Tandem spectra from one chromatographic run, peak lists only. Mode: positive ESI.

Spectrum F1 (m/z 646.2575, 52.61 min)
301.936:15 531.673:19 532.615:16 584.656:14 587.739:17 589.518:22 590.564:15 627.617:100 628.666:90 629.707:30

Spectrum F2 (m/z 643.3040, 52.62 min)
267.315:49 268.260:11 340.105:9 341.136:5 342.091:20 626.207:100

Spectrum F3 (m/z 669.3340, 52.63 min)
311.330:14 523.517:11 544.559:40 545.606:100 552.591:4 611.585:9 624.628:6 650.650:7 651.606:21 652.610:17

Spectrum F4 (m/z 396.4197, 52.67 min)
125.134:10 207.257:9 297.176:9 319.388:10 338.398:10 351.338:9 354.415:10 364.434:14 378.428:100 379.402:27

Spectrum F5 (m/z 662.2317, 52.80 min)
184.065:18 601.600:15 602.717:16 604.733:13 605.662:27 606.597:48 625.678:14 643.711:52 644.698:100 645.596:13

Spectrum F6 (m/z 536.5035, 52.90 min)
119.085:21 147.065:15 149.045:72 221.083:13 262.254:48 281.051:100 299.062:80 326.965:17 344.976:36 415.037:19

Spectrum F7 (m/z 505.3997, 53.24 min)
123.092:8 265.292:9 445.403:7 447.442:13 449.481:14 469.479:9 486.428:13 487.525:100 488.474:29 497.177:20

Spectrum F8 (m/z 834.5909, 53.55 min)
184.028:100 185.018:23 186.093:7 649.753:9 747.661:94 775.656:5

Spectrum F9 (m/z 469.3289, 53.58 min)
329.275:40 393.415:5 427.266:5 433.532:6 451.536:100 452.479:58 460.652:6

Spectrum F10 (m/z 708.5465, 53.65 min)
184.074:100 185.077:26 186.078:12

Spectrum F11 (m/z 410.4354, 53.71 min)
102.064:18 123.136:9 125.140:14 132.175:11 350.349:36 352.402:12 368.456:45 382.409:68 392.430:85 393.430:100

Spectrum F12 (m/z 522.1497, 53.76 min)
149.045:57 167.055:10 221.084:14 281.051:100 299.062:92 326.966:12 341.017:12 344.976:23 359.028:12 415.037:42

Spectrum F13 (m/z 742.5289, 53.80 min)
184.073:59 313.274:16 314.277:23 315.280:12 599.505:9 600.508:13 601.510:100

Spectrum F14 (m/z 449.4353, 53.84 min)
253.166:18 267.182:20 281.258:23 291.176:23 295.227:23 309.244:28 323.300:23 351.316:20 365.357:27 431.433:100

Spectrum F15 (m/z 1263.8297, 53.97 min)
630.636:20 810.896:13 957.030:11 969.841:28 970.894:83 971.831:49 972.963:100 1110.047:17 1228.253:10 1246.133:31

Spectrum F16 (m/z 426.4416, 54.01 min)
130.041:6 197.100:7 236.080:6 291.362:7 314.325:8 327.286:9 365.872:7 370.938:6 390.424:7 408.476:100

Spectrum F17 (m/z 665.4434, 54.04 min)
184.074:100 185.077:14 280.291:5 346.708:5 371.049:8 402.105:5 552.350:6 590.557:5 625.923:5 648.543:11

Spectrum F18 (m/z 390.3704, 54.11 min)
132.100:17 166.183:18 269.259:14 279.258:18 301.352:16 332.218:35 337.265:39 355.195:24 372.332:100 373.328:37

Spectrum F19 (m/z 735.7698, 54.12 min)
125.000:7 184.073:100 185.077:29 186.078:30 187.081:7 368.389:23 369.392:19

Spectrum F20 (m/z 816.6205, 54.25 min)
184.044:22 630.767:6 631.742:100 675.653:88 718.653:11 757.654:6 758.700:13 798.792:7

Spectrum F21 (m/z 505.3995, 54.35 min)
123.156:6 355.210:9 404.708:9 431.475:9 447.508:7 449.676:5 486.941:17 487.573:100 488.586:21 497.304:12

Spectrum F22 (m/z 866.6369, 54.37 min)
146.982:11 184.074:100 598.491:7 681.579:8 683.402:28 722.476:7

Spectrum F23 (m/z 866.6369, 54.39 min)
184.102:6 311.312:8 681.715:100 683.585:17 725.801:9 735.720:8 781.695:52 807.760:22 808.794:73 848.857:7

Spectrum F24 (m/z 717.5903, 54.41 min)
183.994:100 184.962:13 575.648:6 576.589:7 577.573:65 700.670:13

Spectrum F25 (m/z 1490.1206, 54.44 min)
732.680:100 746.689:12 758.701:100 772.691:13 915.767:4 941.775:6 1198.951:5 1431.168:5

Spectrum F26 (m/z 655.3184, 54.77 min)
203.203:10 281.297:100 339.989:31 371.418:21 597.723:22 610.596:12 618.850:8 636.743:29 637.670:71 638.479:78

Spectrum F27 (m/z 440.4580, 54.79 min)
193.228:5 314.354:18 356.389:8 380.443:6 384.380:30 398.335:5 405.476:5 421.870:5 422.504:100 423.417:47

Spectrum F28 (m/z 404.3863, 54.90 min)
98.017:13 151.195:20 277.214:14 306.310:12 330.129:15 360.314:19 361.396:19 373.351:17 386.317:88 387.380:100

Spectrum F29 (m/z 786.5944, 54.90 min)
184.073:100 185.077:17 186.078:6 367.194:11

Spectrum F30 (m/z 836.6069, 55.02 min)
184.029:100 185.021:23 186.019:8 262.117:11 651.670:26 749.679:7 754.676:8

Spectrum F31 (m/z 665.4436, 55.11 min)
184.174:13 309.381:7 553.513:17 605.702:9 607.687:20 608.953:18 609.670:60 630.721:37 647.685:100 648.617:71

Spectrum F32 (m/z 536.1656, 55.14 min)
149.045:58 221.085:14 223.064:12 281.052:100 299.062:91 326.966:11 341.018:14 344.977:22 359.029:15 415.037:58

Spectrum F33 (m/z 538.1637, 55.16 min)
149.045:94 151.042:26 281.051:82 282.052:38 283.049:96 299.062:78 300.062:39 301.059:91 346.974:26 417.035:100

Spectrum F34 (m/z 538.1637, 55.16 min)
281.098:9 282.084:5 283.075:12 299.115:4 301.090:5 504.173:6 505.216:48 520.293:16 521.241:100

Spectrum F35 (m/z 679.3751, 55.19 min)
305.306:19 322.001:46 323.311:100 623.541:5 660.477:5 661.698:18 662.426:52

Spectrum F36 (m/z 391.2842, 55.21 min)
149.023:100 167.034:7 292.300:77 293.303:87 391.280:89

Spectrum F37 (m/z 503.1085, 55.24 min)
147.066:18 149.045:100 221.085:24 281.051:75 299.062:71 326.966:21 341.018:19 344.977:45 359.029:20 415.037:51

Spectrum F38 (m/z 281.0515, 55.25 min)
111.084:18 151.016:10 165.199:17 167.133:13 181.116:8 239.270:7 245.265:13 262.796:11 267.127:100 269.073:44

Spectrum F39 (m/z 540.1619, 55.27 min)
283.071:10 284.093:4 285.101:5 301.152:4 507.204:46 523.194:100

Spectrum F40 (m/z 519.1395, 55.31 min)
147.066:11 149.045:78 167.056:11 221.085:20 281.051:100 299.062:88 326.967:14 344.977:37 359.028:13 415.037:28

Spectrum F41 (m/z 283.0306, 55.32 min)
133.104:26 177.024:31 185.131:83 187.175:49 199.207:48 241.224:37 266.323:44 267.045:100 268.210:25 269.032:63

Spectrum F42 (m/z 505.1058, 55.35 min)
149.045:97 151.042:26 281.051:48 283.048:55 299.062:40 301.059:47 343.015:18 346.974:27 361.026:18 417.035:100

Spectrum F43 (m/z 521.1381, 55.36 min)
252.269:11 264.269:100 265.272:18 282.280:16 502.498:5

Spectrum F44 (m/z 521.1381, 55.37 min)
264.246:56 265.220:12 280.985:22 282.095:15 283.019:26 299.021:8 301.010:11 502.509:41 503.562:21 505.087:100

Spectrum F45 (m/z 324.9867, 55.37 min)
264.987:1 265.989:1 309.962:1 324.987:100

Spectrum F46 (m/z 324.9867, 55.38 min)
95.108:11 149.167:8 209.217:9 247.301:12 265.151:11 267.281:12 269.168:11 283.325:13 297.370:9 307.376:100

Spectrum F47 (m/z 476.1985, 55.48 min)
147.066:13 149.045:74 207.032:13 221.085:100 225.043:72 239.095:39 281.051:46 295.103:45 299.062:42 369.122:27

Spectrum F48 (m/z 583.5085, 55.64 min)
269.278:6 279.225:29 471.383:11 527.411:100 565.650:18

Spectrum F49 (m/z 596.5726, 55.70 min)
272.208:5 520.550:46 533.663:6 536.461:6 538.469:100 561.038:5 561.677:5 577.864:11 578.634:28 579.658:26

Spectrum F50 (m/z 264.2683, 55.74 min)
82.042:9 96.102:4 132.106:100 133.122:67 135.069:7 247.245:6

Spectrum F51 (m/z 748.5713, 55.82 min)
183.986:100 185.002:28 186.009:10 364.280:100 385.305:43 607.674:6 624.634:7 704.594:7 705.568:14 730.570:17

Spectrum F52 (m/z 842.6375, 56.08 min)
657.634:100 701.774:4 782.779:4 783.720:21 784.782:13 824.777:4

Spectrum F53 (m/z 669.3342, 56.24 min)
295.296:100 340.035:37 651.131:9 652.282:87

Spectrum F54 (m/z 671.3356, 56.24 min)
277.345:6 295.216:75 296.260:23 340.066:15 341.037:5 342.062:14 654.177:100

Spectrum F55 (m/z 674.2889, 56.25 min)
311.259:26 336.290:5 362.143:5 364.247:100 390.326:8 557.581:5 615.730:4 655.924:15 656.707:37 657.557:17

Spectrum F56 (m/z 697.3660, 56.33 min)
311.337:9 572.696:15 573.662:8 577.675:19 599.588:100 639.713:6 641.804:6 678.779:8 679.658:20 680.524:6

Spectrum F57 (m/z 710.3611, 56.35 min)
350.284:9 530.665:7 563.703:8 564.625:7 585.575:100 586.669:71 665.811:6 691.770:11 692.698:30 693.579:6

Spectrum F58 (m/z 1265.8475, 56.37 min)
632.883:31 633.962:21 754.764:13 780.858:17 819.617:32 873.857:18 957.888:38 959.123:100 974.961:14 1247.132:20

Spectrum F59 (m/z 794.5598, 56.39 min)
95.085:4 125.000:4 146.982:13 184.074:100 185.077:16 186.078:4 264.269:29 589.520:6 611.502:9 653.548:25

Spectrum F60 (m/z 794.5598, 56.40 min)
184.005:18 264.284:9 611.624:8 614.705:14 632.756:4 652.720:22 653.640:100 735.602:28

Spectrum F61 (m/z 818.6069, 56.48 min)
184.022:100 633.792:5 635.634:6 677.674:50 759.657:20

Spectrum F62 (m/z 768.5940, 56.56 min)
184.005:80 585.603:6 627.651:100 709.615:24

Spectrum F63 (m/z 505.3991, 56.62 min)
165.202:36 235.162:28 281.212:28 338.186:29 377.467:29 445.471:28 446.522:40 447.503:59 486.722:100 497.060:72

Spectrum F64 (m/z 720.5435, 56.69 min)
184.022:69 185.019:9 577.692:10 578.685:27 579.655:100

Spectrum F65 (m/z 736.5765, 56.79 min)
184.074:100 185.077:25 186.078:10 736.577:4

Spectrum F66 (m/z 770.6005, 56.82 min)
184.015:100 185.025:20 186.009:5 627.616:8 628.676:13 629.659:79 710.616:8 711.673:6

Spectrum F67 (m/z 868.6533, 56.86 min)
586.393:6 683.791:100 685.603:22 737.715:9 783.682:13 808.619:10 809.593:28 810.725:76 850.099:7 850.961:10

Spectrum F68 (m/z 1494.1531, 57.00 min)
734.696:91 748.730:11 760.743:100 774.725:14 917.787:5 943.760:6 1435.294:5

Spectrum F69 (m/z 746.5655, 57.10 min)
184.043:79 603.699:9 604.735:20 605.674:100

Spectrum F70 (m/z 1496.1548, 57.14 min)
98.984:5 125.000:11 184.073:100 185.077:13

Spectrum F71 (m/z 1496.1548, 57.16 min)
734.656:57 735.645:87 736.646:43 749.685:15 760.678:60 761.675:100 762.671:48 775.708:11 776.672:8 1437.180:10

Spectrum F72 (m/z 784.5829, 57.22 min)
184.028:28 599.679:4 600.650:19 601.634:8 723.924:15 724.656:100 725.543:35

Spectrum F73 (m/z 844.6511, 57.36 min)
184.032:30 504.557:5 659.780:55 661.726:8 703.848:44 784.684:20 785.692:70 786.722:100 826.065:6 826.727:13

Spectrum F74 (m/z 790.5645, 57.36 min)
120.966:9 164.008:27 184.073:100 185.077:30 186.078:21 627.534:16 649.517:74 731.499:8 747.493:25

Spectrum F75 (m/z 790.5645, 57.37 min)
183.977:36 184.994:11 185.987:8 605.653:100 649.622:80 667.667:4 731.598:21 747.566:73

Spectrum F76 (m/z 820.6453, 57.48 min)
184.004:40 679.707:100 761.609:15

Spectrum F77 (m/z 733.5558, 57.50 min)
184.021:100 184.964:11 578.594:4 591.624:5 592.597:63

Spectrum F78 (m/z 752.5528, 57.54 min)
363.367:12 364.337:31 365.339:5 389.388:18 390.349:39 392.413:9 611.681:100 734.704:12

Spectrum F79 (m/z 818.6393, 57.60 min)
183.979:58 504.508:15 552.447:7 633.650:52 677.018:7 677.721:10 759.562:43 760.744:100 775.665:8 800.672:5

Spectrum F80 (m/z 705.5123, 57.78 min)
184.015:100 185.067:9 564.598:6 647.565:17 649.630:4 687.130:8 687.872:14

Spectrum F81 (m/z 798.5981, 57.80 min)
183.971:100 657.594:14 675.636:7 738.958:5 739.576:63 755.582:58

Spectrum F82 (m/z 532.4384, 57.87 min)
263.308:5 332.321:4 473.482:4 514.591:35 515.624:100

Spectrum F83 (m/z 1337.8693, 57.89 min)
184.070:100 276.293:73 397.336:72 408.372:80 494.450:76 616.891:69 645.233:70 840.558:76 844.239:79 918.519:70

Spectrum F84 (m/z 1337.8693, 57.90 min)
786.958:22 971.046:65 971.969:100 972.954:19 1117.003:30 1133.881:83 1134.904:16 1136.061:25 1157.936:26 1320.109:39

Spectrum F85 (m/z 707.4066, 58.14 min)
95.085:6 109.101:5 184.074:100 185.077:11 322.014:11

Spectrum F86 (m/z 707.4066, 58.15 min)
184.033:62 185.039:4 322.058:37 350.770:5 351.417:100 688.665:4 690.295:46

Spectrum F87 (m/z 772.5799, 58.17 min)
184.026:27 629.659:9 630.718:27 631.683:100

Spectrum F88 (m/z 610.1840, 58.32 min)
149.045:15 221.085:29 239.095:11 267.000:8 281.052:17 285.010:24 299.062:16 355.071:100 400.985:15 415.037:11

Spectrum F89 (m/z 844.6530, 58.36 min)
184.105:13 659.687:100 703.727:7 784.682:5 785.733:42 786.724:65 826.873:13

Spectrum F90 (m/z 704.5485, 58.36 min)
184.073:100 185.077:5 339.289:14 340.293:25 341.295:15 365.265:5

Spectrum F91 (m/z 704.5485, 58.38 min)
184.008:14 339.305:17 340.328:28 341.310:17 364.296:67 365.285:100 366.283:55 391.335:11 563.626:40 686.634:30

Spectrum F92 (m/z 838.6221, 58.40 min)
183.995:100 184.993:23 186.052:6 262.071:4 653.701:19 715.560:10 761.710:5 778.920:8 779.785:8 791.636:11

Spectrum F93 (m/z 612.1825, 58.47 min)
149.045:25 221.084:37 281.051:17 285.010:25 287.007:17 299.062:17 355.070:68 356.071:47 357.068:100 402.982:18

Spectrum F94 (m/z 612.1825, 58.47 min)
221.104:4 355.161:54 356.161:39 357.141:100 373.149:5 579.310:8

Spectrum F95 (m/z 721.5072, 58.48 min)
184.054:100 229.113:15 353.416:20 580.590:24 597.651:26 662.498:12 663.728:50 689.998:11 703.858:43 704.833:19

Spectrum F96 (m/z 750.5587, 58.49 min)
184.041:70 364.358:37 387.362:18 390.332:34 392.350:17 625.656:52 626.635:43 663.601:36 707.657:100 732.674:16

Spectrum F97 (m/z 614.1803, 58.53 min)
149.045:64 151.042:39 221.084:49 223.081:52 283.048:39 285.010:41 287.007:100 288.007:38 357.068:73 359.066:44

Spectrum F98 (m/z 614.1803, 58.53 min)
283.089:5 355.140:14 356.116:26 357.117:100 358.093:48 359.107:67 373.181:5 581.262:9

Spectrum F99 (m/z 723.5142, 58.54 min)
577.740:5 599.625:100 663.565:31 664.548:58

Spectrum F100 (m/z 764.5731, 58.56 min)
183.992:100 185.023:36 185.995:31 264.315:16 378.295:68 387.411:27 584.642:36 664.476:24 665.642:14 746.636:14

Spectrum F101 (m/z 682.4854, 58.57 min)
261.261:4 341.411:8 345.397:4 441.437:5 584.618:16 664.957:19 665.608:100

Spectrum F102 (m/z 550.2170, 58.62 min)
149.045:28 221.085:100 225.043:34 239.095:40 264.269:41 265.272:46 281.051:20 295.103:38 299.062:19 369.122:30

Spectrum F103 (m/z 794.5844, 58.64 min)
183.978:73 653.596:100 663.561:11 735.645:5

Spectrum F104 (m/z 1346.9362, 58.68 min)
388.250:60 681.610:74 697.464:68 880.920:54 962.772:83 981.677:90 986.849:100 1145.192:58 1230.832:57 1287.489:54

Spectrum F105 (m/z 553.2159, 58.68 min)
383.144:5 384.146:14 385.147:10 439.205:9 440.207:43 441.210:57 496.269:66 497.273:100

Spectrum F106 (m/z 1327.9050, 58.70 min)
495.370:34 496.381:31 551.359:23 552.427:30 607.496:29 608.518:37 609.528:20 663.552:55 664.594:100 665.579:53

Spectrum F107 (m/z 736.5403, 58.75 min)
184.073:100 185.077:23 186.078:9 294.315:16 295.319:15

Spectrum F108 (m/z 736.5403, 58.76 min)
184.029:100 185.057:20 186.049:8 294.338:20 295.343:19 607.534:5 663.513:60

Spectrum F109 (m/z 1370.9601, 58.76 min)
534.655:10 584.745:31 708.674:14 718.393:22 786.761:100 787.732:67 816.776:20 1180.274:20 1208.146:29 1313.319:14

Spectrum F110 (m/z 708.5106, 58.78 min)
184.073:7 495.266:23 496.269:49 551.329:28 552.332:100 607.391:12 608.395:83 664.458:21

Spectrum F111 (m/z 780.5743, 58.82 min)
387.373:24 388.358:44 389.357:29 392.365:71 393.378:100 394.348:49 419.362:5 639.714:40 721.655:14 762.733:29

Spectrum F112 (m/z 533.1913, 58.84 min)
459.426:9 473.518:13 475.714:10 476.461:9 491.686:8 497.555:33 514.688:26 515.600:100 516.454:18 524.904:8

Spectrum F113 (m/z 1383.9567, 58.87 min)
101.913:43 235.029:53 245.879:42 306.723:48 756.484:46 830.410:47 957.438:44 1020.727:100 1206.259:49 1225.545:49

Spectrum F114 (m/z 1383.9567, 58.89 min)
723.847:5 732.666:5 808.835:8 835.067:6 891.886:7 1020.889:100 1021.911:54 1183.006:25 1183.988:31 1356.307:9

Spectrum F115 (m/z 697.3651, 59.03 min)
305.355:20 323.365:100 340.072:30 680.359:55

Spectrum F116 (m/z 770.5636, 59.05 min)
184.074:100 341.305:15 629.551:25

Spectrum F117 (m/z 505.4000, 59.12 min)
151.104:7 211.218:7 309.335:7 379.341:8 447.535:7 455.497:9 486.585:10 487.539:100 488.446:18 497.136:10

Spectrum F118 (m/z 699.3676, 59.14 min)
209.221:4 323.365:100 324.393:53 325.365:57 340.169:19 341.133:12 342.112:27 681.628:23 682.463:83

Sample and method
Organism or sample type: Homo sapiens
MS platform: LTQ Orbitrap Velos
This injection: treatment: icMERS-CoV infection; material: primary lung fibroblasts; time: 0 h; method: lipidomics LC-MS/MS, positive mode, HSS T3, LTQ Orbitrap Velos
Project: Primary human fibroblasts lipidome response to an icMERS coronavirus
